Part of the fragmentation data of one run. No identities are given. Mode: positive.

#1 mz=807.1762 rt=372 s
strong (>30%): 184.0733
medium (5-30%): 185.0757 125.0004
weak (<5%): 803.9917 86.0984

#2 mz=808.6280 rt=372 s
strong (>30%): 185.0758 184.0732
medium (5-30%): 805.9932 186.0776 125.0003

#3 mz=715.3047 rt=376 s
strong (>30%): 600.5063 314.2747 184.0746
medium (5-30%): 574.5013

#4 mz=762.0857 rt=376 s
strong (>30%): 184.0734
medium (5-30%): 718.5958 621.4774 577.5165 186.0767 185.0779 125.0000
weak (<5%): 724.5043 680.5019

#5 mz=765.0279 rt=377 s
strong (>30%): 624.5073 623.5015

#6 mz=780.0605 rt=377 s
strong (>30%): 759.5689 624.5051 184.0746
medium (5-30%): 760.5975 758.5627 733.5571 732.5605 638.5071 625.5022 623.4929

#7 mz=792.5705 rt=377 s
strong (>30%): 651.5239
medium (5-30%): 650.5211 649.5159 607.5557
weak (<5%): 623.5020

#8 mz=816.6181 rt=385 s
strong (>30%): 758.5697 675.5344
medium (5-30%): 184.0734
weak (<5%): 631.5634

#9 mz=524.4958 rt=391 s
strong (>30%): 506.4913 250.2523 236.2367
medium (5-30%): 524.5037 488.4778 254.2506
weak (<5%): 268.2640 264.2646

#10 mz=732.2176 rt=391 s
strong (>30%): 184.0735
medium (5-30%): 714.5988 185.0768
weak (<5%): 730.2682 125.0000

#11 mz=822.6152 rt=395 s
strong (>30%): 735.5713 184.0732
medium (5-30%): 762.4766 734.5741 185.0768
weak (<5%): 186.0782

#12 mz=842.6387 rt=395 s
strong (>30%): 784.5831 701.5495
medium (5-30%): 657.5742 184.0732

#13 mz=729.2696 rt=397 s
strong (>30%): 711.5895 549.5499 184.0721
medium (5-30%): 710.5919 548.5396 531.5295 530.5188 365.2827 265.2703 264.2691

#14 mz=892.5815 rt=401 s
strong (>30%): 892.5829 834.5974 751.5637
medium (5-30%): 832.5428 184.0742
weak (<5%): 568.5685

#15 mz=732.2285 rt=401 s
strong (>30%): 184.0733
medium (5-30%): 185.0762

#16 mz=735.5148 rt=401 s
strong (>30%): 185.0751 184.0728
medium (5-30%): 733.2262 184.9616 124.9999
weak (<5%): 497.3423 479.3316 86.0975

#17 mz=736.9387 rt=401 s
strong (>30%): 185.0762 184.0731
medium (5-30%): 186.0776 124.9998
weak (<5%): 734.2213

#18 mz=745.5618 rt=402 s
strong (>30%): 745.5703 734.5685 184.0725
medium (5-30%): 735.5735 697.4733 604.5267 573.4831
weak (<5%): 736.5789 551.5078 478.3279

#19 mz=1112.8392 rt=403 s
strong (>30%): 1112.8450 757.5530 756.5490 735.5695 734.5685
medium (5-30%): 834.5941 735.6099 735.5309 184.0742
weak (<5%): 760.6053

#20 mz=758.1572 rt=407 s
strong (>30%): 184.0730
weak (<5%): 185.0749

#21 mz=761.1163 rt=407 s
strong (>30%): 184.0725
medium (5-30%): 124.9995
weak (<5%): 758.1540 185.0750 86.0977

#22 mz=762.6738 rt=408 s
strong (>30%): 185.0750 184.0724
medium (5-30%): 760.1602 186.0768 124.9994

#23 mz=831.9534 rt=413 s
strong (>30%): 812.6030 811.6024 810.5972 184.0721
medium (5-30%): 811.6331 810.5681 788.4653 744.5473 603.5329 367.1888

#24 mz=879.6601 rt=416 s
strong (>30%): 879.6537 792.5502 651.5330
medium (5-30%): 184.0744
weak (<5%): 834.6013

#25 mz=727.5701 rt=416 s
strong (>30%): 586.5271 365.2649 364.2926 363.2884
medium (5-30%): 487.2961
weak (<5%): 709.5397 266.2814

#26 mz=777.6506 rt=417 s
strong (>30%): 636.5428 414.3080 413.3050 393.2970 392.2914 386.2768 385.2735 364.2614 184.0736
medium (5-30%): 365.2653

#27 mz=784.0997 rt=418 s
strong (>30%): 184.0736
medium (5-30%): 761.5851 760.5939 757.5519 756.5526 735.5657 734.5749 724.5178 724.4832 627.5335

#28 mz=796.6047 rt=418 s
strong (>30%): 655.5546
medium (5-30%): 654.5499 653.5446 627.5327
weak (<5%): 782.5666 760.5844

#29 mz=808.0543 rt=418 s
strong (>30%): 787.6004 652.5397 184.0732
medium (5-30%): 788.6074 786.5970 749.5240 666.5546 653.5381 651.5230 185.0766

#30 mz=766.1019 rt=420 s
strong (>30%): 749.5107 651.5325 625.5397 625.5114 624.5115 580.5342 184.0736
medium (5-30%): 763.2050 623.4888 311.2378

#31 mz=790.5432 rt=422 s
strong (>30%): 649.5154 605.5486 184.0735
medium (5-30%): 747.4913 732.5462 186.0776 185.0758
weak (<5%): 627.5333

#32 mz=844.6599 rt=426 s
strong (>30%): 786.5980
medium (5-30%): 703.5650 659.5959 184.0727

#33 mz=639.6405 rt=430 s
strong (>30%): 639.6358 88.1138
medium (5-30%): 534.5205 264.2706
weak (<5%): 552.5458

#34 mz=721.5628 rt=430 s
strong (>30%): 580.5380 184.0735
medium (5-30%): 579.5346 185.0771

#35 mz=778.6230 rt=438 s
strong (>30%): 637.5536 387.2894
medium (5-30%): 392.2928
weak (<5%): 510.2966

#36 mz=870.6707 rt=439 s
strong (>30%): 812.6080
medium (5-30%): 870.6675 685.6102 184.0732

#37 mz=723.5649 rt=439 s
strong (>30%): 723.5612 582.5432
medium (5-30%): 581.5368 580.5349

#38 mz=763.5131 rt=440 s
strong (>30%): 185.0753 184.0730
medium (5-30%): 761.1677 125.0001
weak (<5%): 525.3730 184.9620 86.0982

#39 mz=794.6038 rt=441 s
strong (>30%): 794.5978 653.5438
medium (5-30%): 184.0730
weak (<5%): 792.0639 652.5374 651.5312

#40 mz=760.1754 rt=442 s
strong (>30%): 184.0732

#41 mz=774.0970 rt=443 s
strong (>30%): 763.5971 762.5998 632.5651 184.0727
medium (5-30%): 726.5266 725.5150 633.5682 605.5551 601.5170 478.3264

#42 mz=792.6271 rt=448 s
strong (>30%): 792.6239 651.5338
medium (5-30%): 184.0732
weak (<5%): 734.5670 187.0805 186.0776 185.0762

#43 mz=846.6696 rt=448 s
strong (>30%): 788.6149
medium (5-30%): 846.6594 661.6114 184.0735
weak (<5%): 705.5804

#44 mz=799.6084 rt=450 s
strong (>30%): 799.6003 788.6141
medium (5-30%): 789.6207 751.5232 658.5764 627.5320 184.0732

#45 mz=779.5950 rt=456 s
strong (>30%): 638.5571 388.2934 387.2876
medium (5-30%): 744.6213 637.5562 393.2930 392.2929 184.0725
weak (<5%): 761.5587 389.3038

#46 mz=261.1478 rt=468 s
strong (>30%): 159.0330 99.9780 98.9761
medium (5-30%): 220.0530 201.0665 200.0561 160.0369 158.9958 141.0060 140.0016

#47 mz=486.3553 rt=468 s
strong (>30%): 486.3556 88.1129
medium (5-30%): 451.3600 426.0921 413.2632
weak (<5%): 59.0617

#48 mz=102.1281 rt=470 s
strong (>30%): 102.1294 60.0844 60.0479
weak (<5%): 74.0989 58.0674

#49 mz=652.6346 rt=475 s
strong (>30%): 652.6339
medium (5-30%): 59.0636
weak (<5%): 634.6147 634.5859 616.5957 594.5831 576.5742 264.2693 252.2726

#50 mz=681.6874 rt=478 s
strong (>30%): 681.6815 664.4548
medium (5-30%): 608.3925 576.5676 552.3286 496.2659 495.2636 88.1133
weak (<5%): 551.3312 264.2714

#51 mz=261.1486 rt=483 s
strong (>30%): 244.1287 140.0004 98.9748
medium (5-30%): 202.1056 201.1076 201.0639 160.0356 159.9988 158.9985 99.9801

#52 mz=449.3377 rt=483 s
strong (>30%): 449.3360 59.0634

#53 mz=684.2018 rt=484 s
strong (>30%): 684.2004
medium (5-30%): 429.0864 355.0685 341.0175
weak (<5%): 400.9825 281.0497 266.9975 221.0838 207.0311 147.0660

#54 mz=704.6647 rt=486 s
strong (>30%): 704.6654
medium (5-30%): 59.0633
weak (<5%): 628.6107 563.5358 392.2877 313.2706 262.2560 185.0794 184.0753

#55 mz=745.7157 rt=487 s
strong (>30%): 646.6086 628.5988
medium (5-30%): 745.7094 610.5928 262.2522 184.0724 100.1127

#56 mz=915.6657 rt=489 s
strong (>30%): 915.6533
medium (5-30%): 856.5815 816.6551 812.6104 810.6839 790.6260 788.6127 184.0734
weak (<5%): 811.5971 789.6287

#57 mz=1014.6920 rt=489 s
strong (>30%): 1014.6917
medium (5-30%): 955.6201 831.6253
weak (<5%): 992.7159 809.6486

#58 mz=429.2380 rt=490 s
strong (>30%): 429.2393 383.3337
medium (5-30%): 383.3147 165.0874 160.0974
weak (<5%): 343.0299 88.1137

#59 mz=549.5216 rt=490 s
strong (>30%): 476.4176 420.3544 149.0589
medium (5-30%): 532.4767 475.4148 419.3537 167.0694 163.1099 150.0626 107.0491

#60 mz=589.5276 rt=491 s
strong (>30%): 589.5234
medium (5-30%): 516.4711 59.0636
weak (<5%): 516.4876 516.4590

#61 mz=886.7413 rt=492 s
strong (>30%): 886.7406
medium (5-30%): 827.5247 826.5472 754.6143 754.5604 701.5324 602.3147 184.0738
weak (<5%): 826.5972 630.6175

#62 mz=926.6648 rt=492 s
strong (>30%): 926.6647 868.6727 812.6101 812.5802 811.6083
medium (5-30%): 857.6386 817.6436 816.6954 816.6353 508.3579

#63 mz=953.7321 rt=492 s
strong (>30%): 953.7256
medium (5-30%): 866.6747
weak (<5%): 922.6381 705.5831 59.0649

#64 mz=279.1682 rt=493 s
strong (>30%): 201.0461 159.0329 158.9964 149.0233 98.9764
medium (5-30%): 219.0904 219.0550 219.0180 205.0847 88.1142

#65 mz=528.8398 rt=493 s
strong (>30%): 528.8387 367.1945
medium (5-30%): 507.3456

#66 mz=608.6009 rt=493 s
strong (>30%): 590.5818
medium (5-30%): 572.5836 552.3293 550.6383 550.3392 320.9352 268.2598 264.2832 264.2633 250.2524

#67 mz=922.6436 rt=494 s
strong (>30%): 922.6560
medium (5-30%): 862.5388 835.6234 835.5917 834.5843 690.5009
weak (<5%): 803.6833 782.5732 504.3374 184.0723

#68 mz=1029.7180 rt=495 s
strong (>30%): 1018.7188
medium (5-30%): 1029.7100 981.6223 857.6385 184.0718
weak (<5%): 550.3300

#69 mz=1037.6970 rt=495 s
strong (>30%): 1037.6984
medium (5-30%): 690.4942
weak (<5%): 1034.3453 1018.7198 961.7469 916.5408 835.6581 803.4796 550.3373 550.3180

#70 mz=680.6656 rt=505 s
strong (>30%): 680.6653
medium (5-30%): 663.4526 607.3895 59.0634
weak (<5%): 622.6103 604.6028 551.3261 495.2649 439.2058 264.2683

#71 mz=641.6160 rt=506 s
strong (>30%): 606.5527
medium (5-30%): 624.5662 342.3077 341.3036 340.2907 339.2883

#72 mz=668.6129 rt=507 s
strong (>30%): 668.6227
medium (5-30%): 633.5659 608.3303 605.6202 605.5943 340.2945 312.2963 265.2708
weak (<5%): 339.2905 264.2723

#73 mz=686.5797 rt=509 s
strong (>30%): 686.5787
weak (<5%): 669.5643 668.5662 651.5558 651.4929 635.3735 413.3043 391.2792 341.3005 296.2954

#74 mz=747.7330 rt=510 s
strong (>30%): 648.6252 630.6172 606.5534
medium (5-30%): 747.7293 264.2677 262.2537 184.0729
weak (<5%): 612.6157 612.5972 600.5912

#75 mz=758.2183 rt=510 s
strong (>30%): 758.2201
medium (5-30%): 503.1070 429.0892 415.0356 355.0680 341.0179 281.0502
weak (<5%): 326.9650 221.0837 147.0647

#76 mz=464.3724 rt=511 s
strong (>30%): 464.3743 74.0983
medium (5-30%): 447.1093 343.0108 341.0088 102.1369 88.1131
weak (<5%): 431.0610 406.2396

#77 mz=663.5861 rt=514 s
strong (>30%): 663.5818 607.3920 551.3232 495.2668
medium (5-30%): 590.4948 439.2082
weak (<5%): 661.4094 576.4248 383.1438 327.0776

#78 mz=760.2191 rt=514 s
strong (>30%): 760.2186
medium (5-30%): 505.1068 281.0518 184.0728
weak (<5%): 431.0864 429.0913 343.0156 341.0180 283.0484 282.0496

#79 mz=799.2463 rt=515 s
strong (>30%): 799.2480
medium (5-30%): 392.2905 391.2837 149.0235 59.0640
weak (<5%): 740.5651 740.4703 739.5823 261.1460 167.0330

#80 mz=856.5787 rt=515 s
strong (>30%): 856.5807
medium (5-30%): 838.7114 797.5063 761.5021 673.5096
weak (<5%): 791.5604 773.5370 676.6566 658.6476 651.5276

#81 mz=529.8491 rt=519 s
strong (>30%): 529.8465 509.3669 367.1951
weak (<5%): 369.2040

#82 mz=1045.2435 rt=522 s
strong (>30%): 1045.2357 1043.7223 1042.7194 1021.7378 1020.7321
medium (5-30%): 1041.7090 985.6605 983.6371 885.6553 184.0718

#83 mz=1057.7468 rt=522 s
strong (>30%): 1046.7548
medium (5-30%): 1057.7411 1047.7578 1009.6660 885.6705 184.0717

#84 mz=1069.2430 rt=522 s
strong (>30%): 1069.2366 1010.6623 1009.6637 885.6702
medium (5-30%): 886.6751 863.6906

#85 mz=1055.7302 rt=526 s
strong (>30%): 1047.7550 1046.7520
medium (5-30%): 1042.7241 997.7457 184.0732
weak (<5%): 1041.7102 1009.6636

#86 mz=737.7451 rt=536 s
strong (>30%): 737.7494 702.5801
medium (5-30%): 720.5716 720.5248 579.5290 432.2831 186.0799 185.0757 184.0710 88.1130

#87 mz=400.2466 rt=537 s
strong (>30%): 400.2508 88.1131
medium (5-30%): 383.2919 383.2759 339.9720 271.1539 165.0938
weak (<5%): 102.1271

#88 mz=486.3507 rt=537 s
strong (>30%): 486.3560 88.1130
medium (5-30%): 399.2527
weak (<5%): 102.1311 59.0706

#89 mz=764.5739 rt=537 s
strong (>30%): 623.5007 579.5339 184.0735
medium (5-30%): 706.5404 186.0766 185.0769 102.1288
weak (<5%): 649.5161 623.5495 413.2648

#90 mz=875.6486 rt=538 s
strong (>30%): 875.6533 788.6141
medium (5-30%): 690.6492 184.0742
weak (<5%): 817.6492 689.6406

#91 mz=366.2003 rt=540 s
strong (>30%): 366.2020 279.0932 88.1141
medium (5-30%): 201.0464
weak (<5%): 349.2898 223.1084

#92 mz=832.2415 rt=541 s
strong (>30%): 832.2377
medium (5-30%): 355.0694 281.0508
weak (<5%): 577.1302 503.1098 429.0889 415.0331 341.0179 221.0852 184.0727

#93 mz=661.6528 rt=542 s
strong (>30%): 626.6125
medium (5-30%): 661.6594 360.3568 346.3392
weak (<5%): 644.6240 423.4323 395.3996

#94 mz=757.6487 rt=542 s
strong (>30%): 757.6451 698.4756
medium (5-30%): 698.5048 697.5818 574.4831 552.4958 146.9827 100.1124 59.0626
weak (<5%): 573.4786

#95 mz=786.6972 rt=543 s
strong (>30%): 786.6968 184.0730
medium (5-30%): 727.5233 88.1136
weak (<5%): 784.0849 726.5183 699.5908 645.4907

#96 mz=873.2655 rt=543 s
strong (>30%): 873.2623
medium (5-30%): 856.7279 786.6203 786.5776 785.5894 690.4818 688.6368 429.3206 184.0691 59.0634

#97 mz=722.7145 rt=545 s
strong (>30%): 722.7099 607.5654
medium (5-30%): 705.4865 704.6861 581.5453 479.4115 465.3949 451.3808 423.3469 59.0639

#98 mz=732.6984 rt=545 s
strong (>30%): 732.6974 184.0726
medium (5-30%): 88.1129
weak (<5%): 715.5819 547.3307 185.0741

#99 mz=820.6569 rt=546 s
strong (>30%): 820.6483 762.5993
medium (5-30%): 184.0731
weak (<5%): 760.5794 743.6332 679.5594

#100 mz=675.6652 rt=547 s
strong (>30%): 640.6262
medium (5-30%): 675.6635 360.3520

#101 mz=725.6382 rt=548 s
strong (>30%): 725.6392
medium (5-30%): 666.4866 542.4833 413.2667 335.1249 59.0632
weak (<5%): 640.6288 627.5526 627.5208 362.2760

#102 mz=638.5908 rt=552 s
strong (>30%): 620.6061 368.3239
medium (5-30%): 396.3531 367.3187
weak (<5%): 395.3561

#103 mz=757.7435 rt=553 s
strong (>30%): 757.7421
medium (5-30%): 697.5880 100.1130
weak (<5%): 698.4758 574.4846 338.2441 337.2401 83.0869

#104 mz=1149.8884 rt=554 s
strong (>30%): 1048.7717
medium (5-30%): 1149.8856

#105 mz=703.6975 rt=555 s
strong (>30%): 703.6935
medium (5-30%): 184.0727
weak (<5%): 701.4512 701.3372 685.5573 640.6258

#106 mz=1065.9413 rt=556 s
strong (>30%): 1065.9265 675.6628 640.6259 391.2866
medium (5-30%): 1056.7821 1024.7841 996.7242 978.7610 658.6125 149.0215

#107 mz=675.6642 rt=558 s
strong (>30%): 640.6278
medium (5-30%): 675.6601 360.3516

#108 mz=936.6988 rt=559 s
strong (>30%): 936.7054
medium (5-30%): 878.5837 878.5548 835.5861 593.5807
weak (<5%): 919.7143 919.6832 751.5767 591.4321 385.2759

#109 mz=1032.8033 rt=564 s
strong (>30%): 1032.8107 974.7542
medium (5-30%): 184.0728
weak (<5%): 937.5638

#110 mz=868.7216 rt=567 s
strong (>30%): 810.5903 783.5615 74.0978
medium (5-30%): 791.5510 786.5204 783.5967 781.5753 577.5199 551.4940 207.9961

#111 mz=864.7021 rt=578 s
strong (>30%): 864.6982
medium (5-30%): 806.5826 806.5569 777.5010 763.5998 623.4984 591.4949 519.4370
weak (<5%): 782.5547 723.5192

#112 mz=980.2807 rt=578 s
strong (>30%): 980.2723
medium (5-30%): 963.7159 503.1045 429.0859 355.0705 281.0508
weak (<5%): 341.0190 295.1064 266.9988 221.0845

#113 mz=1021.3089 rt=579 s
strong (>30%): 1021.3009
medium (5-30%): 184.0726
weak (<5%): 185.0740 59.0642

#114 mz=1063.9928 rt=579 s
strong (>30%): 1063.9821
medium (5-30%): 976.7699
weak (<5%): 1046.9658 975.7480 184.0740

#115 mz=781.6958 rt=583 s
strong (>30%): 781.6994
medium (5-30%): 746.6271
weak (<5%): 536.4633 524.4612 510.4546 509.4576 508.4386 476.3250 475.3237 59.0640

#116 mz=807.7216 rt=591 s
strong (>30%): 807.7201 184.0733
medium (5-30%): 772.6393 548.4781 536.4722 535.4716 185.0770
weak (<5%): 550.4983 550.4769 508.4455

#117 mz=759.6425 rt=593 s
strong (>30%): 759.6428
medium (5-30%): 184.0738
weak (<5%): 757.2141 699.5027 605.5554 559.4765 517.4251 509.4632 481.4316 185.0746

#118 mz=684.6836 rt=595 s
strong (>30%): 667.6666 649.6464 397.3679
medium (5-30%): 684.6862 467.4071 439.3804 425.3969 414.3089 369.3336 143.0169

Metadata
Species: Mus musculus
Sample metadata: genotype: db/m; health: control; material: retina; enos background: +/+
Project: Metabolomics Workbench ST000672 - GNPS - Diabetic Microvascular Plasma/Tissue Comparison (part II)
